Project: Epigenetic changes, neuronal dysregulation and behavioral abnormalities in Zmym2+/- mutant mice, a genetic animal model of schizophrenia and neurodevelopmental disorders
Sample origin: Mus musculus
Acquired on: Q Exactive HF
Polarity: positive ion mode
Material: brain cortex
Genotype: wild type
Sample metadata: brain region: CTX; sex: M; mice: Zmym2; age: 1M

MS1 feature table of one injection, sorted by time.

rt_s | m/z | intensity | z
360 | 132.077 | 2.7e5 | -
360 | 512.174 | 2.6e5 | -
360 | 284.331 | 6.0e5 | 1
360 | 216.086 | 5.7e5 | -
360 | 124.087 | 1.9e6 | -
360 | 100.076 | 2.3e6 | -
360 | 402.358 | 1.7e6 | 1
360 | 554.288 | 4.3e5 | 1
361 | 198.185 | 2.0e6 | -
361 | 746.570 | 3.2e5 | 1
361 | 111.092 | 5.8e5 | -
361 | 318.300 | 5.5e5 | 1
361 | 113.048 | 3.1e5 | -
362 | 509.161 | 8.5e5 | 1
362 | 282.049 | 6.1e5 | 1
363 | 124.087 | 2.5e6 | -
363 | 266.075 | 1.8e6 | 1
363 | 137.046 | 1.7e6 | -
363 | 288.254 | 3.4e5 | 1
363 | 288.282 | 3.0e5 | -
363 | 245.090 | 2.9e5 | -
363 | 158.027 | 7.4e5 | -
363 | 116.107 | 4.6e5 | -
363 | 231.116 | 4.2e5 | -
364 | 114.067 | 7.4e5 | -
364 | 182.985 | 5.9e5 | -
364 | 288.281 | 3.1e5 | -
365 | 166.098 | 6.8e5 | 1
365 | 188.201 | 3.3e5 | -
365 | 165.114 | 2.4e6 | -
365 | 198.186 | 1.9e6 | -
365 | 116.107 | 7.4e5 | -
365 | 101.071 | 3.3e5 | -
365 | 365.105 | 1.5e6 | 1
366 | 381.079 | 2.7e5 | 1
367 | 291.070 | 2.9e5 | -
367 | 277.089 | 1.6e6 | 1
367 | 186.222 | 4.8e5 | -
367 | 293.063 | 4.5e5 | 1
367 | 307.044 | 3.1e5 | -
367 | 165.114 | 2.4e6 | 1
367 | 146.980 | 2.0e6 | 1
367 | 172.206 | 5.4e5 | 1
367 | 182.191 | 7.3e5 | 1
368 | 198.186 | 1.9e6 | -
368 | 146.980 | 1.9e6 | 1
368 | 111.092 | 8.6e5 | -
368 | 125.071 | 7.8e5 | -
368 | 100.076 | 2.3e6 | -
368 | 196.170 | 1.1e6 | -
368 | 108.011 | 7.9e5 | -
368 | 471.184 | 6.9e5 | 1
369 | 128.026 | 6.6e5 | -
369 | 148.004 | 7.1e5 | -
369 | 455.188 | 5.1e5 | 1
370 | 228.098 | 1.2e6 | 1
370 | 196.170 | 1.0e6 | -
370 | 113.054 | 4.8e5 | -
370 | 228.269 | 4.7e5 | 1
370 | 125.091 | 3.6e5 | -
370 | 167.049 | 1.0e6 | -
370 | 334.295 | 6.2e5 | 1
370 | 258.108 | 4.0e5 | -
370 | 198.186 | 1.9e6 | -
370 | 143.049 | 1.4e6 | -
370 | 318.300 | 5.3e5 | 1
371 | 131.163 | 2.2e6 | -
371 | 167.049 | 1.6e6 | 1
372 | 252.036 | 1.5e6 | -
372 | 627.083 | 1.3e6 | -
372 | 697.101 | 4.9e5 | 2
372 | 690.086 | 4.1e5 | -
372 | 768.121 | 3.6e5 | -
372 | 127.019 | 1.7e6 | -
372 | 751.595 | 3.4e5 | -
372 | 626.582 | 3.1e5 | -
372 | 630.072 | 2.6e5 | -
372 | 518.093 | 6.6e5 | -
372 | 168.044 | 3.8e5 | -
372 | 503.062 | 2.7e6 | 1
372 | 143.049 | 2.7e6 | -
372 | 751.094 | 2.2e6 | 1
372 | 167.049 | 2.0e6 | -
372 | 432.280 | 5.9e5 | -
372 | 629.079 | 4.1e5 | -
372 | 503.071 | 3.9e5 | -
372 | 252.033 | 3.4e5 | -
372 | 752.593 | 3.3e5 | -
372 | 255.028 | 2.6e5 | -
373 | 688.587 | 1.5e6 | -
373 | 689.586 | 1.1e6 | 1
373 | 689.089 | 5.2e5 | -
373 | 759.608 | 4.3e5 | -
373 | 768.622 | 2.8e5 | 2
373 | 403.011 | 3.2e5 | -
373 | 628.075 | 2.6e6 | -
373 | 502.071 | 1.4e6 | -
373 | 80.964 | 3.0e5 | -
374 | 167.049 | 1.8e6 | -
374 | 466.329 | 1.8e6 | 1
374 | 530.325 | 8.0e5 | 1
374 | 146.980 | 2.5e6 | -
374 | 116.107 | 1.6e6 | -
375 | 137.046 | 2.1e6 | -
375 | 100.076 | 2.4e6 | -
375 | 111.092 | 9.5e5 | -
375 | 122.097 | 3.1e5 | -
375 | 464.314 | 2.4e6 | 1
375 | 224.113 | 7.4e5 | 1
376 | 108.012 | 2.7e6 | -
376 | 148.061 | 2.1e6 | -
376 | 240.109 | 7.8e5 | 1
376 | 103.956 | 5.7e5 | -
376 | 145.986 | 4.3e5 | -
376 | 105.954 | 2.8e5 | -
376 | 112.051 | 2.4e6 | -
376 | 101.071 | 1.1e6 | -
376 | 114.067 | 9.4e5 | -
376 | 163.978 | 8.0e5 | -
376 | 86.060 | 3.5e5 | -
376 | 118.087 | 3.4e5 | -
377 | 244.093 | 1.9e6 | -
377 | 116.107 | 1.9e6 | -
377 | 398.033 | 1.4e6 | 1
377 | 773.077 | 5.7e5 | -
377 | 523.048 | 7.3e5 | 1
377 | 284.099 | 5.2e5 | 1
377 | 273.018 | 4.0e5 | -
377 | 272.186 | 2.5e5 | -
377 | 570.283 | 1.9e6 | 1
377 | 198.185 | 1.9e6 | -
377 | 101.071 | 1.5e6 | -
377 | 127.073 | 1.0e6 | -
378 | 231.124 | 3.0e5 | -
378 | 144.175 | 7.9e5 | 1
378 | 126.066 | 4.8e5 | -
378 | 104.071 | 3.6e5 | -
378 | 269.088 | 9.4e5 | -
378 | 176.056 | 3.9e5 | 1
378 | 125.084 | 2.7e5 | -
378 | 431.141 | 3.7e5 | 1
379 | 165.114 | 2.3e6 | -
379 | 116.107 | 2.3e6 | -
379 | 126.025 | 8.1e5 | -
379 | 198.097 | 4.8e5 | -
379 | 152.057 | 3.7e5 | -
379 | 100.076 | 2.4e6 | -
379 | 130.050 | 1.3e6 | -
379 | 196.170 | 1.0e6 | -
379 | 114.066 | 9.8e5 | -
379 | 156.138 | 4.5e5 | -
379 | 268.104 | 3.1e5 | -
379 | 101.071 | 2.1e6 | -
379 | 244.079 | 1.4e6 | 1
379 | 184.074 | 7.6e5 | -
379 | 134.045 | 6.8e5 | -
379 | 87.055 | 5.3e5 | -
379 | 84.044 | 4.3e5 | -
379 | 159.028 | 4.2e5 | -
379 | 187.079 | 3.4e5 | -
379 | 132.077 | 2.8e5 | -
379 | 116.107 | 2.2e6 | -
379 | 147.077 | 8.9e5 | 1
379 | 265.082 | 3.7e5 | 1
380 | 219.027 | 1.0e6 | 1
381 | 194.093 | 1.1e6 | 1
381 | 383.116 | 1.0e6 | 1
381 | 114.067 | 9.7e5 | 1
381 | 221.092 | 7.1e5 | 1
381 | 504.307 | 6.8e5 | 1
381 | 148.061 | 2.2e6 | -
381 | 128.018 | 1.4e6 | -
382 | 480.309 | 2.7e6 | 1
382 | 116.107 | 2.3e6 | -
382 | 100.076 | 2.4e6 | -
382 | 198.038 | 1.5e6 | 1
382 | 291.070 | 6.9e5 | 1
382 | 365.105 | 4.2e5 | 1
382 | 245.075 | 4.2e5 | -
382 | 265.089 | 2.9e5 | 1
382 | 306.206 | 1.6e6 | 1
382 | 250.180 | 8.0e5 | 1
382 | 255.059 | 3.4e5 | 1
383 | 116.107 | 2.4e6 | -
383 | 125.091 | 1.8e6 | -
383 | 198.186 | 1.8e6 | -
383 | 111.092 | 1.4e6 | -
383 | 137.046 | 1.2e6 | -
383 | 194.093 | 1.1e6 | -
383 | 114.067 | 7.7e5 | -
383 | 145.097 | 4.4e5 | -
383 | 307.044 | 3.1e5 | -
383 | 266.075 | 3.0e5 | 1
384 | 159.028 | 8.0e5 | 1
384 | 125.084 | 3.4e5 | -
384 | 146.981 | 2.3e6 | -
384 | 166.098 | 5.4e5 | -
384 | 125.108 | 3.5e5 | -
385 | 125.071 | 5.6e5 | -
385 | 207.124 | 2.7e5 | -
385 | 187.999 | 2.6e5 | -
385 | 177.102 | 6.0e5 | -
385 | 194.093 | 1.2e6 | -
385 | 159.028 | 6.0e5 | -
385 | 165.114 | 2.2e6 | -
385 | 196.170 | 9.8e5 | -
385 | 141.959 | 3.7e5 | -
386 | 74.097 | 3.7e5 | -
386 | 154.072 | 3.3e5 | -
386 | 158.027 | 4.2e5 | -
387 | 160.076 | 2.8e6 | 1
387 | 100.076 | 2.2e6 | -
387 | 177.102 | 1.3e6 | 1
387 | 87.055 | 7.0e5 | -
387 | 125.108 | 3.7e5 | -
387 | 154.073 | 3.5e5 | -
387 | 118.087 | 3.4e5 | -
387 | 476.307 | 3.9e5 | 1
388 | 199.108 | 3.8e5 | -
388 | 203.053 | 9.1e5 | -
389 | 111.092 | 1.5e6 | 1
389 | 114.067 | 7.7e5 | -
389 | 247.167 | 2.8e5 | -
390 | 118.065 | 3.0e5 | -
390 | 141.001 | 2.5e5 | -
390 | 159.113 | 5.7e5 | -
390 | 97.076 | 5.0e5 | -
390 | 125.091 | 2.1e6 | -
390 | 182.985 | 5.6e5 | -
391 | 159.113 | 5.1e5 | -
391 | 181.097 | 2.8e5 | -
391 | 100.076 | 2.1e6 | -
391 | 198.186 | 1.8e6 | -
391 | 316.212 | 7.0e5 | 1
391 | 125.108 | 3.3e5 | -
391 | 111.092 | 1.4e6 | -
391 | 151.076 | 5.7e5 | 1
391 | 168.102 | 4.9e5 | 1
392 | 125.084 | 3.3e5 | -
392 | 130.050 | 7.7e5 | -
392 | 216.086 | 3.5e5 | -
392 | 137.046 | 3.5e5 | -
393 | 125.108 | 3.4e5 | -
393 | 230.140 | 2.6e5 | -
393 | 100.076 | 2.0e6 | -
394 | 196.170 | 8.4e5 | -
394 | 794.606 | 3.4e5 | 1
394 | 146.980 | 6.5e5 | -
395 | 790.574 | 8.0e5 | 1
395 | 171.149 | 5.5e5 | 1
395 | 116.107 | 1.4e6 | -
396 | 114.067 | 1.9e6 | 1
396 | 766.574 | 6.5e5 | 1
397 | 184.074 | 7.0e5 | -
397 | 126.022 | 2.6e6 | -
397 | 100.076 | 1.1e6 | -
397 | 188.071 | 5.1e5 | -
397 | 89.617 | 2.7e5 | -
397 | 205.097 | 1.2e6 | -
398 | 86.950 | 5.7e5 | -
399 | 87.062 | 4.6e5 | -
399 | 205.097 | 2.4e6 | 1
399 | 227.125 | 2.4e6 | -
399 | 89.617 | 4.1e5 | -
399 | 796.585 | 6.7e5 | 1
399 | 792.589 | 5.1e5 | 1
399 | 448.342 | 4.0e5 | 1
400 | 188.071 | 1.2e6 | -
400 | 115.064 | 3.1e5 | -
400 | 86.951 | 2.7e6 | -
400 | 87.062 | 1.3e6 | -
400 | 195.640 | 7.2e5 | 2
400 | 195.643 | 5.3e5 | 2
400 | 195.891 | 3.6e5 | -
400 | 87.174 | 3.3e5 | -
400 | 227.125 | 2.8e6 | 1
400 | 86.951 | 1.7e6 | -
400 | 87.063 | 7.5e5 | -
400 | 195.894 | 2.6e5 | -
400 | 783.605 | 3.0e5 | -
401 | 780.554 | 1.4e6 | 1
401 | 87.622 | 9.8e5 | -
401 | 126.022 | 7.1e5 | -
401 | 778.538 | 2.7e5 | -
401 | 768.590 | 1.0e6 | 1
401 | 87.398 | 8.2e5 | -
401 | 744.591 | 8.0e5 | -
401 | 428.373 | 7.4e5 | 1
401 | 136.048 | 2.8e5 | -
402 | 87.622 | 1.9e6 | -
402 | 100.076 | 1.1e6 | -
402 | 87.399 | 9.2e5 | -
402 | 87.399 | 5.5e5 | -
402 | 87.510 | 4.5e5 | -
402 | 87.174 | 3.9e5 | -
402 | 745.594 | 3.4e5 | -
402 | 87.511 | 2.7e5 | -
402 | 87.734 | 9.6e5 | -
402 | 87.735 | 5.6e5 | -
402 | 197.152 | 5.4e5 | 2
402 | 197.155 | 3.5e5 | 2
402 | 197.403 | 2.6e5 | -
403 | 87.622 | 1.9e6 | -
403 | 426.358 | 1.1e6 | 1
403 | 87.623 | 1.1e6 | -
403 | 84.508 | 2.8e6 | -
403 | 772.584 | 4.1e5 | 1
403 | 84.509 | 2.2e6 | -
403 | 774.600 | 2.1e6 | 1
403 | 87.398 | 9.4e5 | -
403 | 772.621 | 2.8e5 | -
404 | 146.093 | 8.4e5 | -
405 | 190.144 | 2.1e6 | 2
405 | 84.620 | 2.3e6 | -
405 | 190.395 | 1.0e6 | -
405 | 84.731 | 8.3e5 | -
405 | 761.546 | 7.7e5 | 1
405 | 190.398 | 7.3e5 | -
405 | 84.284 | 3.3e5 | -
406 | 100.076 | 1.0e6 | -
406 | 190.147 | 1.4e6 | -
407 | 84.843 | 3.0e5 | -
407 | 84.732 | 1.0e6 | -
407 | 84.619 | 2.9e6 | -
407 | 746.570 | 1.6e6 | 1
407 | 748.585 | 1.2e6 | -
408 | 81.729 | 2.7e6 | -
408 | 184.074 | 1.6e6 | 1
409 | 100.076 | 1.0e6 | -
409 | 749.588 | 5.7e5 | 1
409 | 81.394 | 5.0e5 | -
409 | 730.538 | 3.6e5 | 1
409 | 81.393 | 6.4e5 | -
409 | 400.342 | 1.5e6 | 1
409 | 81.729 | 2.0e6 | -
409 | 183.640 | 1.9e6 | 2
409 | 183.643 | 1.4e6 | 2
409 | 718.575 | 9.3e5 | 1
409 | 183.891 | 8.9e5 | -
409 | 81.840 | 6.8e5 | -
409 | 183.894 | 6.3e5 | -
409 | 81.841 | 4.5e5 | -
410 | 735.603 | 5.8e5 | 1
410 | 101.071 | 1.3e6 | -
411 | 128.131 | 1.7e6 | -
411 | 120.081 | 2.9e6 | -
411 | 78.503 | 6.4e5 | -
411 | 704.522 | 5.1e5 | 1
411 | 78.503 | 4.4e5 | -
411 | 78.614 | 2.7e5 | -
411 | 173.130 | 2.2e6 | -
411 | 175.140 | 1.9e6 | -
411 | 167.090 | 1.5e6 | -
411 | 127.125 | 4.3e5 | -
412 | 116.107 | 1.1e6 | -
412 | 90.091 | 4.8e5 | -
412 | 692.558 | 4.7e5 | -
412 | 745.560 | 3.3e5 | 2
413 | 127.125 | 8.3e5 | -
413 | 754.535 | 3.3e5 | 1
414 | 167.090 | 2.0e6 | 1
414 | 678.506 | 5.5e5 | 1
414 | 165.114 | 3.9e5 | -
414 | 728.521 | 5.5e5 | 1
414 | 126.022 | 5.3e5 | -
414 | 198.186 | 1.3e6 | -
414 | 331.259 | 3.8e5 | 1
414 | 88.076 | 2.9e5 | -
414 | 769.558 | 4.0e5 | 2
414 | 757.052 | 2.8e5 | -
414 | 118.065 | 2.6e5 | 1
415 | 125.091 | 1.1e6 | -
415 | 97.076 | 3.2e5 | -
415 | 301.285 | 3.1e5 | -
415 | 111.092 | 2.7e5 | -
415 | 196.170 | 8.6e5 | -
415 | 146.165 | 7.5e5 | -
415 | 87.055 | 2.7e5 | -
416 | 74.097 | 7.8e5 | -
416 | 122.097 | 2.6e5 | -
416 | 165.055 | 6.7e5 | -
416 | 784.578 | 3.2e5 | -
416 | 146.980 | 2.7e5 | -
416 | 372.311 | 2.1e6 | 1
417 | 83.060 | 3.9e5 | -
417 | 144.982 | 6.2e5 | -
417 | 136.076 | 5.0e5 | -
417 | 165.114 | 3.9e5 | -
417 | 230.140 | 3.7e5 | -
417 | 87.055 | 3.2e5 | -
417 | 100.076 | 1.7e6 | -
417 | 198.186 | 1.5e6 | -
417 | 146.165 | 1.2e6 | -
417 | 226.045 | 3.8e5 | -
417 | 316.321 | 2.8e5 | -
418 | 114.067 | 2.1e6 | -
418 | 116.107 | 1.9e6 | -
418 | 165.114 | 3.7e5 | -
418 | 288.290 | 9.0e5 | -
418 | 196.170 | 8.6e5 | -
